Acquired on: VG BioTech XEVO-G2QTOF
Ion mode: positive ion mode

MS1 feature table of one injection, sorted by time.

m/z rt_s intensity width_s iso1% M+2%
539.253 450 2.2e2 4 - -
143.040 450 1.8e2 7 - -
169.977 450 1.7e2 6 - -
186.979 450 1.5e2 2 - -
102.033 450 1.2e2 4 - -
190.958 450 2.3e2 3 - -
513.306 450 1.9e2 3 - -
498.284 450 1.6e2 4 - -
1005.056 451 1.4e2 3 - -
195.997 451 1.8e2 2 - -
156.992 451 1.4e2 1 - -
1004.304 451 1.4e2 2 - -
1120.867 451 1.2e2 3 - -
149.930 451 2.0e2 1 - -
163.039 451 1.4e2 7 - -
181.157 451 1.4e2 5 - -
147.118 452 1.5e2 1 - -
203.178 452 2.6e2 6 - -
565.320 452 2.3e2 2 - -
631.377 453 2.4e2 4 48 -
424.773 453 2.3e2 4 - -
160.095 453 1.3e2 3 - -
199.174 453 1.3e2 3 - -
425.266 453 2.0e2 3 - -
849.539 453 2.0e2 3 - -
147.931 453 1.6e2 7 - -
416.270 453 2.9e2 2 79 -
141.983 453 1.3e2 8 - -
90.512 453 1.4e2 1 - -
527.201 453 1.3e2 4 - -
91.503 454 2.5e2 3 - -
295.226 454 1.6e2 3 - -
188.960 454 2.0e2 4 - -
251.137 454 2.6e2 2 - -
153.127 456 2.0e2 10 - -
171.146 456 1.7e2 2 - -
507.200 456 1.6e2 3 - -
94.045 456 1.5e2 4 - -
158.002 456 4.2e2 7 - -
147.077 456 2.5e2 2 - -
